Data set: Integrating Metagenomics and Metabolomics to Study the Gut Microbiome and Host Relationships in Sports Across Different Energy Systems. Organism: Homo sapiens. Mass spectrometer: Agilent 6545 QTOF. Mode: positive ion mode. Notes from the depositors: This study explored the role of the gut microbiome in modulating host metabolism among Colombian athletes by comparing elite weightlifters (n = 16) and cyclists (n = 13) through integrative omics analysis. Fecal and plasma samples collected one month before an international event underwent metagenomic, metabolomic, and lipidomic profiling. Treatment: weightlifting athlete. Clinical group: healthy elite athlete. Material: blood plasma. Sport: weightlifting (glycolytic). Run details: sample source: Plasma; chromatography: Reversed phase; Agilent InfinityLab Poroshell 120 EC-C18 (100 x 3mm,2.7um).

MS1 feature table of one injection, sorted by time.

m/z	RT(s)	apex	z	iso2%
730.647	1062	2.0e3	-	-
541.121	1062	2.0e3	-	-
816.690	1062	1.9e3	-	-
341.018	1063	7.5e3	1	-
147.066	1063	7.1e3	-	-
821.624	1063	6.4e3	-	-
223.064	1063	4.1e3	-	-
520.181	1063	3.2e3	-	-
849.550	1063	2.6e3	-	-
326.966	1063	2.4e3	-	-
865.526	1063	2.4e3	-	-
944.469	1063	1.9e3	-	-
559.094	1063	1.6e3	-	-
870.602	1064	5.9e3	-	-
681.494	1064	3.4e3	-	-
826.557	1064	3.1e3	-	-
850.559	1064	2.7e3	-	-
299.062	1064	2.6e3	-	-
816.706	1064	2.1e3	-	-
876.568	1064	2.1e3	-	-
777.579	1064	2.0e3	-	-
748.617	1064	1.5e3	-	-
820.581	1065	6.2e3	-	-
789.562	1065	4.0e3	-	-
149.060	1065	3.5e3	-	-
765.564	1065	2.6e3	-	-
828.609	1065	2.0e3	-	-
872.609	1065	1.9e3	-	-
596.501	1065	1.9e3	-	-
391.285	1066	4.3e3	-	-
557.095	1066	3.3e3	-	-
778.574	1066	3.1e3	1	-
627.535	1066	2.4e3	-	-
755.595	1066	2.1e3	-	-
779.601	1066	2.1e3	-	-
729.525	1066	1.9e3	-	-
825.618	1066	1.7e3	-	-
798.601	1067	8.3e3	-	-
790.619	1067	7.0e3	-	-
817.593	1067	4.4e3	-	-
816.628	1067	3.4e3	-	-
726.554	1067	2.9e3	-	-
878.699	1067	1.3e3	-	-
821.585	1068	3.5e3	-	-
740.558	1068	2.0e3	-	-
874.553	1068	1.8e3	-	-
121.072	1068	1.7e3	-	-
757.620	1069	6.7e3	-	-
312.327	1069	5.1e3	-	-
253.253	1069	5.1e3	-	-
825.560	1069	4.7e3	-	-
773.621	1069	4.2e3	-	-
659.481	1069	3.8e3	2	-
728.523	1069	3.0e3	-	-
824.612	1069	2.9e3	-	-
263.237	1069	2.8e3	-	-
765.556	1069	2.6e3	-	-
924.488	1069	2.6e3	-	-
800.670	1069	2.4e3	-	-
728.575	1069	2.4e3	-	-
723.541	1069	2.3e3	-	-
135.117	1069	2.2e3	-	-
860.614	1069	1.9e3	-	-
816.590	1070	8.3e3	-	-
798.632	1070	5.6e3	-	-
752.519	1070	2.1e3	-	-
848.650	1070	2.0e3	-	-
827.563	1070	1.6e3	-	-
299.258	1071	3.0e3	-	-
856.717	1071	2.7e3	-	-
840.636	1071	2.5e3	-	-
317.270	1071	2.5e3	-	-
740.553	1071	2.4e3	-	-
792.669	1071	2.3e3	-	-
734.615	1071	2.1e3	-	-
774.533	1071	2.0e3	-	-
790.690	1071	2.0e3	-	-
930.488	1071	1.7e3	-	-
717.584	1071	1.6e3	-	-
467.102	1071	1.5e3	-	-
637.469	1072	7.8e3	2	-
445.121	1072	7.5e3	-	-
446.122	1072	3.9e3	-	-
799.604	1072	3.9e3	-	-
923.494	1072	2.4e3	-	-
846.534	1072	2.3e3	-	-
720.587	1072	2.1e3	-	-
95.086	1072	2.0e3	-	-
722.593	1072	1.9e3	-	-
702.214	1073	7.7e3	1	66
429.089	1073	4.3e3	-	-
813.042	1073	3.5e3	1	-
774.630	1073	3.4e3	-	-
733.608	1073	2.6e3	-	-
952.485	1073	2.4e3	-	-
731.657	1073	2.4e3	-	-
730.645	1073	2.3e3	-	-
844.524	1073	2.3e3	-	-
847.539	1073	2.0e3	-	-
801.544	1074	3.5e3	-	-
863.503	1074	3.5e3	-	-
86.941	1074	3.5e3	-	-
889.527	1074	3.3e3	-	-
653.429	1074	2.9e3	-	-
793.651	1074	2.1e3	-	-
833.523	1074	2.1e3	-	-
960.420	1074	1.9e3	-	-
954.486	1074	1.7e3	-	-
59.931	1075	5.5e3	-	-
133.086	1075	4.4e3	-	-
890.518	1075	3.0e3	1	-
75.962	1075	2.6e3	-	-
90.934	1075	2.3e3	-	-
873.995	1075	1.7e3	2	-
901.492	1075	1.7e3	-	-
79.938	1076	2.3e3	-	-
254.854	1076	1.6e3	-	-
888.518	1077	5.7e3	-	-
252.858	1077	5.1e3	-	-
812.033	1077	3.1e3	-	-
1034.425	1077	3.0e3	1	-
811.031	1077	3.0e3	-	-
748.582	1077	2.1e3	-	-
885.552	1077	1.8e3	-	-
914.531	1077	1.5e3	-	-
84.946	1078	8.0e3	-	-
250.863	1078	6.6e3	-	-
800.033	1078	3.7e3	2	-
337.168	1078	3.6e3	-	-
62.929	1078	3.1e3	-	-
1032.427	1078	2.8e3	-	-
493.713	1078	2.6e3	-	-
192.858	1078	2.4e3	-	-
326.789	1078	2.1e3	-	-
755.608	1078	2.0e3	-	-
720.556	1078	2.0e3	-	-
891.518	1078	1.4e3	-	-
118.967	1079	4.6e3	-	-
361.167	1079	2.9e3	-	-
752.556	1079	2.6e3	-	-
149.875	1079	2.5e3	-	-
148.867	1079	2.5e3	-	-
151.871	1079	2.2e3	-	-
866.498	1079	2.2e3	1	-
1008.427	1079	2.1e3	-	-
526.330	1079	1.9e3	-	-
166.878	1079	1.7e3	-	-
603.536	1079	1.7e3	-	-
57.943	1079	1.5e3	-	-
87.936	1080	5.6e3	-	-
102.955	1080	4.3e3	-	-
799.030	1080	3.6e3	-	-
115.964	1080	3.5e3	-	-
766.656	1080	2.7e3	-	-
91.940	1080	2.6e3	-	-
506.362	1080	2.3e3	-	-
814.546	1080	1.9e3	-	-
352.341	1080	1.7e3	-	-
766.694	1080	1.5e3	-	-
59.050	1081	4.0e3	-	-
74.938	1081	3.4e3	-	-
599.505	1081	2.8e3	-	-
177.112	1081	2.5e3	-	-
789.678	1081	2.1e3	-	-
102.091	1081	1.9e3	-	-
794.050	1081	1.6e3	-	-
593.443	1082	8.8e3	2	-
502.330	1082	3.5e3	-	-
922.458	1082	1.7e3	-	-
83.938	1082	1.6e3	-	-
877.491	1082	1.2e3	-	-
827.551	1083	1.6e3	-	-
925.501	1083	1.4e3	-	-
64.927	1083	1.4e3	-	-
85.960	1083	1.3e3	-	-
101.959	1084	1.9e3	-	-
339.163	1084	1.7e3	-	-
860.554	1084	1.7e3	-	-
149.059	1084	1.3e3	-	-
479.334	1085	3.7e3	-	-
93.956	1085	3.5e3	-	-
485.358	1085	2.7e3	-	-
575.504	1085	2.2e3	-	-
227.201	1085	2.0e3	-	-
699.546	1085	1.8e3	-	-
868.512	1085	1.7e3	1	-
753.558	1085	1.3e3	-	-
984.419	1085	1.3e3	-	-
629.380	1086	2.2e3	-	-
121.029	1086	2.1e3	-	-
82.938	1086	1.8e3	-	-
199.170	1086	1.8e3	-	-
577.483	1086	1.6e3	-	-
894.526	1086	1.3e3	-	-
859.497	1087	2.7e3	-	-
850.544	1087	2.0e3	-	-
715.577	1087	2.0e3	-	-
95.952	1087	1.7e3	-	-
733.610	1087	1.7e3	-	-
303.217	1087	1.2e3	-	-
